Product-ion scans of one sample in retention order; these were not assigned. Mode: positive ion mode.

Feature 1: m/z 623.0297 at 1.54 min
135.0041	74
213.1092	79
292.9272	97
311.9449	78
329.1615	81
336.0239	78
386.9611	86
398.0984	65
415.9716	75
489.9188	81
521.9778	76
522.8365	79
528.1542	79
528.7072	76
539.9993	83
572.3112	81
621.5121	74
623.0319	100

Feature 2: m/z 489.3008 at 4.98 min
119.0838	16
142.0907	17
166.0582	20
212.1468	18
223.1192	17
259.1378	16
289.1156	17
296.8595	18
375.2220	16
388.1232	18
395.2595	33
413.2630	37
414.2740	29
415.2638	28
428.2229	16
470.2829	33
471.2952	28
489.3047	100

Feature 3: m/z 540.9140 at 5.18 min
152.9999	33
182.0726	9
200.9553	16
202.9496	9
210.0670	33
274.0279	7
352.9486	85
353.9548	17
354.9454	95
355.9513	10
356.9444	6
379.0338	94
380.0349	21
381.0321	100
382.0307	18
444.9272	12
538.9167	54
540.9120	77

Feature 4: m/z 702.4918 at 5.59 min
98.9836	11
119.0859	10
175.1103	11
184.0710	10
221.1105	18
243.0966	9
288.2894	100
289.2907	14
289.3283	10
303.1911	10
311.2498	10
317.1799	10
337.2711	9
364.2682	11
397.0199	11
437.1930	19
450.2466	9
467.3622	9

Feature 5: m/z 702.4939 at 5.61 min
132.0706	10
173.1248	12
275.1203	10
286.2765	17
288.2900	100
289.2932	32
325.2671	9
345.0915	10
355.2610	12
389.1811	10
397.0199	10
417.2234	10
437.1893	18
485.8263	10
553.2274	10
590.0506	9
607.2968	10
617.9041	9

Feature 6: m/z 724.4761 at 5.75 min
119.0840	7
142.9463	7
187.0853	6
213.0978	10
258.1279	7
268.2795	7
274.0569	8
331.1520	9
331.2062	7
337.2752	7
345.2214	11
361.1004	8
436.5232	7
437.1956	100
437.2723	7
438.1926	45
439.2056	10
465.1355	8

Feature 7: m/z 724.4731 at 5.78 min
180.9054	7
184.0686	7
308.1300	7
308.9890	7
341.1229	8
360.2245	7
408.8310	10
409.1486	8
413.0702	7
437.1940	100
437.3209	7
438.1960	25
439.1922	12
468.2660	7
521.1611	7
597.1321	8
632.9027	7
678.3167	7

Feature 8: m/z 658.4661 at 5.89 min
117.9584	12
145.0607	10
244.1081	10
244.2625	100
245.2652	10
261.1446	12
262.9084	12
276.8639	13
289.8662	12
323.0767	12
343.1113	15
398.8320	10
419.2404	29
422.1482	10
431.3422	11
437.1929	21
449.1885	10
500.3124	12

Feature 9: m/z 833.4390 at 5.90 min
184.0743	17
184.1060	5
242.0348	5
263.1529	4
283.0267	4
312.1517	5
319.6877	4
354.0481	6
355.3734	5
419.2415	9
420.2475	9
424.8563	4
437.1946	100
437.2608	7
438.1960	37
439.1937	9
452.1875	5
572.8433	4

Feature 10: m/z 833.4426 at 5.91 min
140.0672	7
184.0725	26
221.1845	7
285.2416	7
294.8729	9
386.1050	6
419.2984	7
420.2454	8
437.1938	100
437.2688	8
438.1928	35
439.2008	10
441.7126	7
451.1795	7
453.9408	7
511.1438	7
523.8912	7
807.9343	7

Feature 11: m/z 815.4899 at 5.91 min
109.0278	15
142.9388	21
164.9125	15
184.0713	50
184.1088	13
384.9146	14
417.1657	23
419.2393	100
420.2404	28
421.2411	21
423.1756	14
436.7759	13
437.1905	22
439.2096	14
552.5078	14
605.5984	13
625.9897	19
668.1500	14

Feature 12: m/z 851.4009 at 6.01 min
142.9476	11
156.9873	13
184.0661	13
204.0809	10
251.1214	10
284.2896	15
299.9333	14
300.9497	11
303.2447	13
354.9735	14
437.1953	100
438.2006	56
439.2130	19
541.1809	14
576.5284	11
581.8624	11
633.8787	10
774.8499	11

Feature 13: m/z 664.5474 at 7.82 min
95.0852	7
184.0684	14
192.0965	6
264.2674	8
321.2407	64
322.2432	25
343.2306	8
349.1815	11
363.2509	8
363.2859	21
364.2879	9
364.3120	8
365.2294	13
365.2740	8
366.2974	100
367.2166	9
367.3034	27
369.2360	8

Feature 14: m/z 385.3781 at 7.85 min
85.0636	7
86.0934	8
93.0684	8
109.1025	17
121.0287	9
121.0625	14
156.1437	13
217.2173	8
250.1579	7
274.7512	10
324.3259	100
324.3786	6
324.8543	7
325.3312	29
325.3926	8
326.3304	12
338.3401	14
383.3639	7

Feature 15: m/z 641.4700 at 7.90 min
107.0915	7
119.0845	18
120.0901	10
290.0793	7
299.2548	10
300.2594	11
313.2271	7
321.2352	26
340.7733	7
341.3313	7
343.2210	100
344.2280	10
344.2668	8
345.1919	16
345.2430	36
346.2459	8
349.1762	7
479.0977	7

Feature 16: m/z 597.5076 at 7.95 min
164.9302	15
184.0682	20
206.0244	12
211.0824	12
245.2222	16
263.2336	19
264.2406	13
272.2427	12
281.2446	17
286.3201	13
297.2398	25
299.2560	28
301.1414	25
313.1814	13
319.2285	12
321.2399	100
333.2344	13
404.2090	12

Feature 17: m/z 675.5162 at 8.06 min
90.0368	10
117.0600	11
123.1175	12
136.0594	10
144.0690	11
148.9799	10
184.0746	30
264.2702	16
287.1554	10
319.2315	14
321.2407	100
322.2442	18
323.2448	25
363.2879	18
377.2650	64
378.2675	16
392.2384	17
393.2643	11

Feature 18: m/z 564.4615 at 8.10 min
102.0708	14
104.1084	11
131.0857	11
140.0649	16
140.1472	11
149.0223	11
173.1876	12
184.0767	17
241.1636	12
249.1592	11
270.2807	54
311.2548	14
321.2079	33
322.2057	11
340.1942	11
481.3770	13
546.4488	16
564.4634	100

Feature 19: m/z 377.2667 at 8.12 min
93.0700	88
123.0883	47
143.0822	44
147.1209	55
163.1076	49
165.1270	44
176.9936	49
182.0887	76
184.0766	70
189.0368	46
195.0900	54
226.1910	49
241.1944	54
243.2115	43
264.2635	87
329.3164	44
358.3326	45
359.3378	100

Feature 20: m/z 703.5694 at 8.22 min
121.1025	6
165.0683	5
177.1655	5
184.0731	100
185.0782	10
279.2724	8
292.2945	7
339.2142	7
339.2879	22
340.2952	6
347.2535	11
364.2631	6
390.2838	6
405.2891	8
429.2971	6
563.5402	8
564.5375	9
605.5710	9

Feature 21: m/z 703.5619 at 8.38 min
184.0738	100
185.0789	12
186.0727	14
279.2667	12
337.2743	12
339.2860	69
339.3582	13
341.3054	13
345.3283	12
349.2763	15
373.2637	14
377.3030	17
405.2925	15
561.5303	12
563.5425	16
564.5414	13
565.5527	14
605.5506	14

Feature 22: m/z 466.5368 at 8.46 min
107.0465	18
121.0641	19
132.0891	17
140.0682	17
147.1128	16
165.1682	16
192.1325	16
197.1130	14
205.1015	16
221.0578	17
237.1469	15
241.0899	18
267.1379	22
321.2114	16
341.1964	15
395.1889	16
438.4191	15
466.5346	100

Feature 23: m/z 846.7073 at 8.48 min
93.0705	4
184.0732	100
185.0730	11
185.0768	8
204.0869	9
264.2654	8
282.2772	6
644.6289	6
645.6320	4
646.6332	4
648.6437	4
661.6182	22
666.6390	13
667.6475	5
684.6519	16
685.6516	11
825.7027	4
846.7139	6

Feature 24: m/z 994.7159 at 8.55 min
173.1301	13
184.0663	14
252.2753	13
316.1650	15
317.0775	14
343.1154	16
351.1631	16
361.1604	13
523.3638	14
568.3663	14
605.5840	16
624.8964	13
642.5301	13
649.6391	15
687.6356	13
747.5815	13
880.7186	14
994.7087	100

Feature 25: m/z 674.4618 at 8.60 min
184.0718	42
259.1613	19
267.1234	45
320.2249	10
321.2414	30
323.1863	100
324.1958	16
341.1959	14
349.2729	11
379.2477	12
379.2796	24
415.1807	38
433.1863	29
434.1802	14
471.2423	16
527.3007	22
528.2996	12
545.3038	11

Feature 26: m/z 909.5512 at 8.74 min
184.0723	18
186.0794	7
255.2395	12
261.1068	7
282.2822	7
284.0215	7
312.2984	9
362.7153	8
553.2557	100
554.2595	41
555.2701	13
556.2809	8
569.2333	8
628.5351	7
631.5488	8
809.6106	9
851.6588	7
899.9132	7

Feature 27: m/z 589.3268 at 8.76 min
99.0746	18
104.1059	100
121.0659	21
124.9985	19
126.0572	22
135.0894	19
138.0536	31
184.0732	57
199.1495	18
221.1904	26
240.0997	24
264.2669	55
265.1786	20
265.2693	43
298.3079	38
329.1540	18
473.3374	19
586.5070	18

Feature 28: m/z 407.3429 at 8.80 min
93.0704	9
99.0272	8
125.0009	10
136.0732	8
137.0652	8
151.1470	9
165.1347	9
182.0872	17
184.0742	17
185.0757	16
227.1487	9
251.0508	12
256.0209	9
264.2345	14
264.2675	21
278.1854	10
357.3325	11
407.3401	100

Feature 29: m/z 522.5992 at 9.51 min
97.1020	11
101.0707	11
121.0639	11
132.1004	11
135.1218	13
167.0073	11
197.1489	11
209.1492	19
242.2143	12
268.3001	12
270.3215	12
271.3091	11
277.1850	11
289.2541	14
339.2830	11
418.3831	11
520.5900	21
522.5962	100

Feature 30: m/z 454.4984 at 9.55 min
83.0516	15
99.0984	15
101.0711	24
109.1050	18
123.1186	15
145.1039	14
157.0891	13
226.2643	15
230.2487	15
254.2785	22
255.2944	14
310.3528	15
375.3652	17
435.3355	14
436.4874	23
437.4959	19
440.2350	14
454.4984	100

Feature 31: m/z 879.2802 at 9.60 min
172.1139	5
173.1300	6
177.1125	9
183.8445	5
184.0724	31
185.0756	5
416.4011	7
470.9833	6
471.1059	100
472.1086	13
473.1021	52
474.1054	10
475.1022	6
522.5860	6
603.5344	7
604.5298	7
690.6519	7
876.6934	6

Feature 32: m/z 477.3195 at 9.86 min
122.1093	23
124.0853	21
132.0980	22
153.0518	22
168.1188	22
171.0127	21
171.0608	23
184.0845	27
208.1327	24
224.1090	22
228.2327	21
253.1883	22
256.2626	100
284.3104	23
306.1994	27
311.3024	26
475.3271	51
477.3134	53

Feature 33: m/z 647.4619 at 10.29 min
165.1093	11
166.0975	25
172.0569	13
189.1763	14
252.2742	13
264.2698	100
265.2710	23
281.2341	12
282.2812	24
347.1886	11
455.1236	13
504.3913	13
507.4523	14
644.5916	12
645.4949	14
645.5484	12
645.6177	11
647.4606	60

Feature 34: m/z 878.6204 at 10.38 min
145.0871	15
183.1768	13
184.0735	30
252.2648	18
253.2707	20
264.2684	20
265.2681	17
518.4965	51
519.5039	43
520.5082	20
536.5017	100
537.5059	40
605.5399	15
690.6537	13
694.6779	15
698.5513	44
699.5667	25
860.6187	36

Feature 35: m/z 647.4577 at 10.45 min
123.1151	14
125.0704	13
250.2560	13
262.2506	23
264.2671	61
282.2776	24
335.1822	14
335.2526	16
443.2997	14
465.2287	14
507.4355	21
508.4383	20
599.4999	14
645.2757	16
645.4921	23
645.5393	24
645.6298	13
647.4553	100

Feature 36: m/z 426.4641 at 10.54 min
95.0871	14
111.1363	15
112.0434	12
123.1174	12
132.1060	12
137.0930	14
146.0945	11
155.1443	13
175.1472	12
217.1968	11
227.2056	12
265.2726	11
316.1895	13
324.3245	23
325.3890	12
363.3280	14
424.4468	15
426.4675	100

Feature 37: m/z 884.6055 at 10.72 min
146.9823	6
175.1339	5
184.0732	9
199.1663	5
238.1415	5
262.1799	6
286.0712	5
290.1572	5
313.3116	5
368.2777	5
428.2924	5
496.3628	5
616.4963	5
627.5270	5
789.5967	5
880.7266	5
881.7108	5
884.6046	100

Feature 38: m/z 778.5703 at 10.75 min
146.9824	7
184.0739	100
185.0781	12
202.1652	4
361.2772	7
362.2913	6
363.2847	5
387.2912	19
389.3111	5
392.2909	7
577.5164	6
599.5069	13
639.5674	6
723.4908	18
774.6297	8
775.6362	8
776.5678	6
776.6290	7

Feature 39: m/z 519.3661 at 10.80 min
109.1108	25
121.1058	28
138.0957	31
149.1303	24
151.1104	26
153.0863	24
166.1017	24
227.2026	24
277.1089	24
347.0775	28
381.3274	36
398.1497	24
471.3331	28
475.3334	27
480.5101	65
499.4194	25
517.4125	24
519.3643	100

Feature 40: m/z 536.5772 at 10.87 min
81.0683	11
119.0947	12
120.8692	11
182.8702	12
264.2697	46
268.3000	16
282.2742	29
282.3135	21
283.3179	23
284.2992	21
286.3146	11
336.2716	11
471.4237	13
494.5285	16
495.5264	20
533.4196	17
534.5544	11
536.5795	100

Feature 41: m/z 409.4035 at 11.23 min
85.0984	82
95.0851	67
97.0999	92
101.0690	66
109.1024	66
128.0490	70
128.0647	70
184.0711	90
197.1319	77
242.1830	73
242.2836	100
252.1296	71
264.2711	71
278.1485	78
279.1946	70
311.2846	71
330.2004	81
407.3402	78

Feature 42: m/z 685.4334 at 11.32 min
115.1151	13
124.0875	23
164.1525	14
219.2050	15
226.0443	17
231.1262	12
264.0726	14
283.2841	12
337.2670	14
377.2866	13
447.2230	13
485.3309	12
547.4687	28
548.4709	13
619.5309	19
683.5355	18
683.6180	19
685.4324	100

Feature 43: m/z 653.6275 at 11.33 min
78.9584	7
101.0670	7
112.1275	7
149.1301	6
189.1076	7
206.2070	7
252.2674	40
253.2714	13
264.2688	100
265.2697	30
282.2810	32
283.2903	14
297.2805	7
337.2634	7
357.1666	7
616.6052	10
632.6411	8
634.6643	7

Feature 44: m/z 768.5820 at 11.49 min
81.0798	13
108.0791	11
120.9657	11
164.0103	21
166.0683	11
184.0722	100
185.0760	15
227.1951	14
339.3036	19
375.2303	13
389.3026	20
577.5204	12
603.5386	12
627.5356	19
707.3950	12
709.5146	18
711.5072	14
725.5118	12

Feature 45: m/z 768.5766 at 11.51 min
101.0711	19
110.0784	11
164.0115	17
167.0637	14
184.0733	100
185.0714	11
195.0167	10
341.3058	11
352.3185	11
389.2948	12
586.5239	12
625.4872	11
627.5350	13
629.5502	24
631.5532	10
709.5167	13
724.3822	11
768.5818	17

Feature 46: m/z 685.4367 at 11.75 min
88.0765	6
101.0692	5
118.0827	5
122.0743	6
178.0956	6
202.1146	7
271.2700	6
345.2544	6
383.2476	7
386.3553	8
548.4786	6
552.3286	8
614.0862	6
617.5025	8
618.5164	10
683.2175	6
683.3924	10
685.4363	100

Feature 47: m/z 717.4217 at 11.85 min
52.9457	7
138.0977	5
184.0732	100
205.1946	5
212.1491	5
228.1498	9
243.1271	5
264.2615	4
338.3041	5
339.2886	8
364.1672	7
404.1724	5
497.1373	5
497.2765	43
498.2780	15
577.5256	8
579.5328	5
717.4204	14

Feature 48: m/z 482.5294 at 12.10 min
85.1037	3
86.0968	3
198.1320	3
199.1405	3
226.2553	4
230.2683	4
254.2842	16
255.2884	14
258.2793	7
268.2978	4
282.3157	13
283.3177	7
286.3103	5
288.1960	3
464.5161	25
465.5252	4
480.5503	39
482.5289	100

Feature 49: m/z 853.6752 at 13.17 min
163.1102	16
184.0736	100
227.2018	22
313.2767	15
577.5145	65
578.5201	31
579.5322	19
587.2487	15
670.6057	26
671.6086	17
736.5725	15
792.6023	20
793.5875	26
794.5993	43
795.6129	26
850.6738	100
851.6739	36
853.6747	97

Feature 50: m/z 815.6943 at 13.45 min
174.8681	12
184.0751	100
185.0772	12
189.9886	13
264.2662	19
339.2920	13
428.1684	14
483.5846	13
646.4139	16
653.4121	26
666.0024	13
671.0958	17
681.7042	14
682.0104	24
685.7792	12
695.7263	13
745.2441	13
797.6807	15

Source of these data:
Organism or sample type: Homo sapiens sputum microbiota with fermented food microbes
Instrument: maXis
Treatment: co-culture with fermented food FF12
Material: cystic fibrosis sputum
Study: CF Sputum vs. Food
Keywords: sputum
MassIVE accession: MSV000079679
